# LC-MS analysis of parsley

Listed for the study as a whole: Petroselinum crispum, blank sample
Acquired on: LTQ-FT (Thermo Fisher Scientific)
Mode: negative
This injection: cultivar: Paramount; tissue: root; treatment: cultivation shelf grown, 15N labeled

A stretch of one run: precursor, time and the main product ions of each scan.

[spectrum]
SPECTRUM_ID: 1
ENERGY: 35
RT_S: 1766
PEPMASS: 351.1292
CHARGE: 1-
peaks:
189.0652/100.00 291.1181/97.27 261.0739/31.86 171.0479/16.76 231.0376/13.10
127.0229/8.18 333.1167/5.67 304.9894/3.31 306.9611/2.67 128.9569/2.56
113.0580/2.33

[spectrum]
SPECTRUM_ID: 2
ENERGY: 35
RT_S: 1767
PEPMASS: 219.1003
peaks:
88.9035/100.00 147.0877/13.18 201.1350/4.22 189.0812/3.02

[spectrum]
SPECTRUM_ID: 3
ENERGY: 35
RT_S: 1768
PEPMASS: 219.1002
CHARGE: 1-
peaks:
88.8837/100.00 146.9844/10.14 201.1769/3.18

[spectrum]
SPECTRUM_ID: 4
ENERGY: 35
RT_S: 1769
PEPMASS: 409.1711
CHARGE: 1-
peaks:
363.2658/100.00 361.2661/19.75 240.9826/17.65 391.1188/4.32

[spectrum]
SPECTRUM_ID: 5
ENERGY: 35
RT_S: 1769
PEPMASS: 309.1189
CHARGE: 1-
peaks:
147.0593/100.00 118.9984/55.13 143.0594/44.51 181.0642/40.84 178.9181/39.33
100.9975/34.74 112.9782/34.67 263.1231/30.83 273.0557/28.64 290.9733/27.00
130.9453/21.03 129.0661/16.42 161.0301/15.69 275.1984/10.82 124.8989/8.98
265.1544/8.61 163.0636/8.19 88.8802/7.31 257.1463/4.61 213.2668/3.69
237.1141/3.28 144.9144/3.01 189.0931/2.96 177.8613/2.67 202.9380/2.55
95.0603/2.43 132.9415/2.28 269.0667/2.27

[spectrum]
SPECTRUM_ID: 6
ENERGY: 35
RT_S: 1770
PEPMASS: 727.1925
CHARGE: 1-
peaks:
709.2057/100.00 623.3538/8.66 387.2233/7.69 321.0112/5.67 405.0934/5.36
303.1479/4.53 683.3942/3.15 685.3720/2.60 432.3893/2.46 345.1028/2.12

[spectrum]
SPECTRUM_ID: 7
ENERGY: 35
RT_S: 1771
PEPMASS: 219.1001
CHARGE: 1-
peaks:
88.8802/100.00 147.0292/11.39

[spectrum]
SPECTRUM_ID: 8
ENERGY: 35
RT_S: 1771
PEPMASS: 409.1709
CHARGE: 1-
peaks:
363.1976/100.00 361.2777/11.29 241.0511/10.36 391.1896/3.37

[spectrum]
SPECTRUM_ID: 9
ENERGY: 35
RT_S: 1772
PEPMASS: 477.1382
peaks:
431.0415/100.00 344.1433/15.98 459.3159/11.71 182.1461/10.83 219.2018/7.80
181.1144/6.93 458.3068/6.27 432.1845/5.87 347.2899/5.55 309.3467/4.59
164.1237/3.94 385.2087/2.95 223.1391/2.76 433.1004/2.54 293.1452/2.50
268.1908/2.48 315.2310/2.32 343.0912/2.21

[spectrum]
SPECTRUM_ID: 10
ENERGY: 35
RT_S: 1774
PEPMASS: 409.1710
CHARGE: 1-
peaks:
363.2016/100.00 361.1818/7.39 241.0565/5.61

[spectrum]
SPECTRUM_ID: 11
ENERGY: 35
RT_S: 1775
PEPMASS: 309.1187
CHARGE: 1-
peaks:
118.9428/100.00 113.0098/99.12 143.0193/74.27 100.8800/62.45 273.1427/55.18
147.0864/43.77 130.8493/42.09 181.0112/35.74 179.0293/34.72 263.1003/31.86
148.8755/27.27 128.9620/26.20 275.1927/25.42 291.2703/19.06 264.9969/14.06
124.9174/6.58 281.0202/5.73 187.0545/5.23 267.1939/4.51 219.0518/4.49
257.0138/4.14 102.9606/3.39 99.0466/2.51 249.2097/2.24 237.0799/2.24
240.8324/2.18 229.0699/2.11 165.1535/2.07

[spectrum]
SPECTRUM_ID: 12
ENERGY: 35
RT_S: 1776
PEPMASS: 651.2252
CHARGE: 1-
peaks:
431.1675/100.00 219.0566/18.25

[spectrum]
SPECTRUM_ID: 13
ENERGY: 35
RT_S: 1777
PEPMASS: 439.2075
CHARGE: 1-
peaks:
219.1604/100.00 421.3152/15.56 277.1751/6.99 319.2646/3.85

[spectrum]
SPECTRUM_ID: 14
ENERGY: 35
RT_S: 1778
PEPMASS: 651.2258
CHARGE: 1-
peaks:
431.1747/100.00 219.1625/15.91

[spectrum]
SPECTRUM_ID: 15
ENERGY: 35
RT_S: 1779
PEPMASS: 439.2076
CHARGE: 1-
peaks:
219.1535/100.00 421.2871/15.77 277.2062/6.43

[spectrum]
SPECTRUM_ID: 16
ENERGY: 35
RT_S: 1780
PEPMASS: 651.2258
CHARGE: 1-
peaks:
431.2005/100.00 219.1618/17.33

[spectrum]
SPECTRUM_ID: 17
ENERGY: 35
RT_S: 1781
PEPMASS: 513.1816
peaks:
351.1641/100.00 373.1107/55.22 291.1476/29.08 189.0585/22.80 261.0740/6.96
231.0799/3.45 341.2265/2.86 469.1678/2.47 240.7389/2.03 225.0823/2.01
374.0926/2.00

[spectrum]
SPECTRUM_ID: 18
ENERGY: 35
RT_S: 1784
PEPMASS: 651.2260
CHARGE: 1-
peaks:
432.3058/100.00 431.2565/83.89 219.1516/21.40 220.1839/8.69 433.3353/2.76

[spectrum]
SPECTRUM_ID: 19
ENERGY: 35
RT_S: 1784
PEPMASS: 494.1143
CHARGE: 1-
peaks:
431.2668/100.00 273.1704/18.02 475.3226/17.54 275.2026/13.82 448.1216/10.77
447.0891/7.78 285.0464/7.15 257.2595/3.63 355.0243/2.54 274.1461/2.51

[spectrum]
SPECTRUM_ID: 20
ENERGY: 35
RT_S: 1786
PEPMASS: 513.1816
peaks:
351.1454/100.00 373.1196/98.24 189.1244/28.66 291.1883/27.69 374.0696/6.38
341.2651/5.63 261.1375/5.16 495.3521/4.98 231.0152/4.57 225.0811/3.80
170.9424/2.98 240.9722/2.95 469.2088/2.88 161.0110/2.38 467.4255/2.36
423.2081/2.19

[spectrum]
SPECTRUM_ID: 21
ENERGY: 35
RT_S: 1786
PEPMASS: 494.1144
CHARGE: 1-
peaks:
431.2040/100.00 273.0936/15.76 475.3539/11.39 448.3102/8.69 447.0105/7.59
476.2371/5.58 285.1528/5.52 257.0144/5.15 272.0110/4.29 484.9249/3.92
275.1597/3.84 274.0234/3.45 362.8022/2.72 286.1429/2.52 345.1062/2.44
217.1518/2.27 241.1893/2.16

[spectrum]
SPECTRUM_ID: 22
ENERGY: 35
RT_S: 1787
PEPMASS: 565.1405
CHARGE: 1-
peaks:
357.1417/100.00 547.2790/83.74 521.0209/24.77 435.2359/20.57 545.1114/20.56
195.1819/16.16 317.1467/12.60 519.3621/12.43 389.1738/11.02 431.3128/10.86
453.2651/7.61 449.2015/7.56 243.2462/7.34 411.3050/6.30 417.0076/6.18
491.2148/5.98 275.0881/4.82 420.1120/4.73 219.2310/4.57 529.2396/4.35
502.2394/4.00 518.3078/3.67 409.3430/3.66 211.9582/3.63 533.3898/3.20
250.8613/3.00 369.0405/2.85 320.8047/2.85

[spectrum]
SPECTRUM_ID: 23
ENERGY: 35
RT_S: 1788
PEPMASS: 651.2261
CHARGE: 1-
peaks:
431.1771/100.00 432.1832/88.87 219.1038/23.71 220.1904/10.15 535.4092/2.16
633.6461/2.03

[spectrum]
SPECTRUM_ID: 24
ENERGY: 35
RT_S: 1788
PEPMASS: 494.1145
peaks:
431.1637/100.00 273.0299/37.13 475.2603/19.80 446.7610/15.91 285.1315/13.62
272.0886/8.42 257.0057/8.36 275.1790/7.53 273.9653/7.14 447.7641/6.93
331.2394/4.46 448.3658/3.66 451.4753/3.60 457.0982/3.17 402.4355/3.07
180.8588/2.36 341.3533/2.34 270.1069/2.18

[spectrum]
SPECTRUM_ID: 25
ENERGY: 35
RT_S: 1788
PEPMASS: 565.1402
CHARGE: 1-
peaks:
547.4479/100.00 357.2688/35.33 519.2529/24.33 407.2085/19.91 309.2310/18.54
521.3834/18.46 438.0185/15.83 500.7896/13.12 373.0045/12.31 388.3266/9.87
279.0622/9.49 405.2358/8.46 391.1903/8.30 205.0658/7.08 223.0785/6.93
255.0779/5.49 325.1835/5.41 397.2286/5.23 342.0057/5.01 187.1101/4.24
543.5633/4.14 273.0746/4.03 425.4823/3.89 371.3937/3.78 195.1106/3.30
431.4182/3.30 503.2864/2.83 263.0248/2.36

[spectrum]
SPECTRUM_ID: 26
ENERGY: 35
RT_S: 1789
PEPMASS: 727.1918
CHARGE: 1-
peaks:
709.2956/100.00 623.2011/15.34 387.0623/9.55 405.2267/5.05 321.1250/4.18
303.0478/3.49 685.1555/2.80

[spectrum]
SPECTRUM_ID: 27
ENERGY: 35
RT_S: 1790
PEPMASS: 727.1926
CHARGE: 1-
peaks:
709.2090/100.00 623.2341/10.22 387.1497/8.59 321.0748/6.24 685.1733/4.37
303.0673/4.04 432.2959/3.87 405.1997/3.29

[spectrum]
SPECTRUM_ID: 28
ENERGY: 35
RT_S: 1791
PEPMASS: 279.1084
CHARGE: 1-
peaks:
116.9206/100.00 100.8970/6.65 112.9584/5.18 158.9928/5.09 88.9483/4.59
143.0715/3.14 179.0103/3.03 161.0629/2.35 130.9805/2.31 261.2523/2.04

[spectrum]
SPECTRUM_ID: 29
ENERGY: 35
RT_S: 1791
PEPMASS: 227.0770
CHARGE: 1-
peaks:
183.0615/100.00 180.9984/69.09 209.0447/2.42

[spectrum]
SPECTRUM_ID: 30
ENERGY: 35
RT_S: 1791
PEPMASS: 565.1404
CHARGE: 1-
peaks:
357.2228/100.00 519.3469/46.46 547.4073/37.96 235.8846/21.48 475.0817/21.01
529.0640/18.37 501.2785/17.33 521.4551/16.60 223.0342/12.78 194.8478/12.43
226.8696/11.28 389.4274/10.76 218.9908/10.16 424.9709/10.11 343.0607/9.50
345.0826/9.15 377.2979/8.85 313.2551/7.81 271.1872/7.79 469.5134/7.51
385.2349/7.29 363.1589/7.24 430.9706/7.10 405.2988/7.10 356.1801/5.36
545.5225/5.20 546.8072/4.82 473.5748/4.56

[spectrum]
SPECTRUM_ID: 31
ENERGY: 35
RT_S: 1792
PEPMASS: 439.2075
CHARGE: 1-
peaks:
219.1172/100.00 220.1404/85.01 398.3572/14.71 396.1049/7.31 380.2929/5.64
147.0948/4.01 422.0655/3.80 274.1623/3.73 257.0302/3.42 278.1698/2.93
394.4013/2.85 199.1334/2.84 271.9740/2.74 271.1094/2.46 379.2776/2.44
368.9765/2.35 336.2278/2.35 242.9288/2.18

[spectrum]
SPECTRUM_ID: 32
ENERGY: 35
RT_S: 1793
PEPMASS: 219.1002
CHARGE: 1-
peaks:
88.8984/100.00 147.0043/12.12

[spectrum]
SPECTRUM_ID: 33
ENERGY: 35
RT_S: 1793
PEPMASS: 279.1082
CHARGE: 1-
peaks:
117.0136/100.00 88.9202/7.73 100.9632/6.92 178.9744/6.68 112.9335/6.43
118.9399/6.12 159.0140/4.73 143.0349/3.55 99.0640/2.28

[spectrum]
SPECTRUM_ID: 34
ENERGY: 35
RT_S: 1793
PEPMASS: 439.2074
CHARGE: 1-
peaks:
219.0488/100.00 220.1352/64.65 398.2605/13.13 397.3003/8.51 396.1976/6.74
422.3193/4.94 379.1477/3.94 380.3681/3.32 243.9469/2.90 336.4011/2.77
421.4687/2.76 274.0346/2.49

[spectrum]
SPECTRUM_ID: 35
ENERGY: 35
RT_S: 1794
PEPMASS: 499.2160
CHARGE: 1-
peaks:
279.1233/100.00 453.1007/21.66 161.0610/12.32 481.1193/11.35 219.2191/8.17
455.2116/3.19 355.1660/2.79 408.9908/2.35 249.0734/2.30 323.0872/2.19
305.0611/2.01

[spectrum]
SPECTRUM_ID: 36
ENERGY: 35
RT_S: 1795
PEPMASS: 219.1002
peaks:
88.9752/100.00 146.9848/11.55

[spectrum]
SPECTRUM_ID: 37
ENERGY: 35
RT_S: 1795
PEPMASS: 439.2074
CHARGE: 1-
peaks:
220.1647/100.00 219.0613/97.12 396.0886/17.40 380.1803/16.10 398.3459/12.62
397.2937/10.35 379.0906/9.80 422.1718/7.67 209.0986/3.64 274.0543/3.60
353.2005/3.20 421.1944/3.11 410.1296/3.04 359.3597/2.84 354.2831/2.62
318.9940/2.33 394.2078/2.22

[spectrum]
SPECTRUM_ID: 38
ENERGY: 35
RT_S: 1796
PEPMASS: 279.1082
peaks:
116.9434/100.00 100.9743/9.77 118.9252/7.82 112.9331/7.77 178.8999/6.60
88.9257/6.01 142.9276/5.05 159.0174/4.72 232.9731/2.28

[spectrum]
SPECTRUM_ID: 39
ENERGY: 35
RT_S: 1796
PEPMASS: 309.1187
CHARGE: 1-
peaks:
118.9447/100.00 112.9924/91.11 273.0601/84.18 100.9452/56.49 263.1042/44.63
143.0547/41.75 178.9568/38.35 147.0640/32.64 161.0162/31.37 130.9748/28.76
264.9327/28.10 128.9871/25.61 291.1910/21.24 275.1817/12.13 256.9854/12.08
181.1068/10.10 148.9199/9.97 88.9359/7.04 95.0501/6.90 290.3402/6.60
187.1552/4.68 125.0109/4.03 217.1539/4.01 213.0396/3.78 269.1985/3.59
221.2813/3.46 117.0182/3.16 278.9771/2.65

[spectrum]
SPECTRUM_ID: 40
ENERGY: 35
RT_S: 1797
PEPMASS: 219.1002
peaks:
88.8838/100.00 147.0509/10.26

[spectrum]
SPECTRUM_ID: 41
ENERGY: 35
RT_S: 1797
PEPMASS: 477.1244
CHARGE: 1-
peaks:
219.1610/100.00 431.2249/35.33 458.9566/23.36 433.2782/20.10 257.1415/15.67
345.0242/10.13 441.2629/9.64 293.2744/7.82 243.0514/7.15 347.0535/6.84
417.4418/6.07 273.1107/5.03 389.3723/4.92 415.2186/4.51 147.1014/3.70
253.2768/3.52 379.2305/3.14 264.8665/2.87 289.1187/2.84 163.1360/2.68
172.9184/2.51 430.2604/2.47 152.9767/2.22 375.2830/2.16 435.1945/2.10
384.9470/2.04 387.1995/2.04

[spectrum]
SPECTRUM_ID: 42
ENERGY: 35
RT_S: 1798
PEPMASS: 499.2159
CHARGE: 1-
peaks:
279.2031/100.00 453.0136/16.92 219.1679/10.56 481.4300/10.17 161.1047/6.24
455.2799/3.65 271.0252/3.32 359.0803/2.81 373.3102/2.45 291.0995/2.28
463.2379/2.08

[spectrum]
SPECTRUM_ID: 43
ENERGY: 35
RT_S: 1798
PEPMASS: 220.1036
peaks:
88.9442/100.00 89.8905/48.12 148.0853/9.78 147.1879/5.71

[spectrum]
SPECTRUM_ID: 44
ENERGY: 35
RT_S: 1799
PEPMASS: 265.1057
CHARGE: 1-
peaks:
219.0094/100.00 221.0706/66.02 229.1591/44.65 247.0017/43.90 129.0543/41.38
196.9204/13.83 237.1062/13.35 235.0601/10.30 206.1893/10.25 137.1492/8.18

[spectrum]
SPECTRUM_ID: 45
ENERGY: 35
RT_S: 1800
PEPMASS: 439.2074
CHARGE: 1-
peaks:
219.0522/100.00 397.2969/8.12 379.2238/6.43

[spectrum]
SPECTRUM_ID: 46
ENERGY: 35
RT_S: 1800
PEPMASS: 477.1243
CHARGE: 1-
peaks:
219.1252/100.00 431.1526/72.46 459.1989/26.59 433.0078/22.49 257.1405/13.04
375.2350/9.44 389.2907/6.41 344.2064/6.06 347.1085/5.89 441.0344/5.87
309.3207/5.44 351.7212/5.16 458.4895/4.80 146.8344/4.73 273.1015/4.68
243.0376/4.50 447.1917/4.41 385.2971/4.26 379.1995/3.78 457.4769/3.76
189.2118/3.49 397.0809/3.26 252.9454/3.20 267.2523/2.75 343.0682/2.71
407.6602/2.69 274.0360/2.36 220.2314/2.33

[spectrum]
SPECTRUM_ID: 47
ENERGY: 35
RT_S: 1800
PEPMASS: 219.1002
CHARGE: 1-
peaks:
88.8639/100.00 89.9085/61.67 148.0930/13.24 147.1387/4.92

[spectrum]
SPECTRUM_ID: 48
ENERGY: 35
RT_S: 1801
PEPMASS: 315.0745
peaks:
152.9538/100.00 152.0848/10.87

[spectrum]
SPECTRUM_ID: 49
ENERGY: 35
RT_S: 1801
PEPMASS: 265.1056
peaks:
218.9873/100.00 247.2571/80.96 185.1702/49.17 220.8235/38.99 245.0591/16.71
205.1680/11.77 135.1759/11.71 183.1957/11.12 188.8480/10.57 184.2093/10.50
149.1940/9.99 229.1243/8.29 175.0361/7.17 127.0410/6.61 203.0768/5.49

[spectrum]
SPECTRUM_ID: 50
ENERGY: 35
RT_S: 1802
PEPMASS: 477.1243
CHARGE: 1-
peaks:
431.1701/100.00 433.1943/34.16 219.1790/26.73 459.1892/14.23 256.9972/10.58
223.1116/6.74 385.2672/6.47 271.0989/6.42 329.2035/4.81 252.7810/4.51
435.3282/4.39 415.8020/3.55 457.4965/3.52 345.0535/3.51 309.0673/3.48
375.1321/3.40 341.3580/3.28 432.0645/3.26 255.0931/3.09 389.7907/2.24
439.4980/2.05

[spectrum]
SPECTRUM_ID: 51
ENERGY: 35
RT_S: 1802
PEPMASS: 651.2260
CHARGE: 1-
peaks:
431.2129/100.00 219.0554/15.71
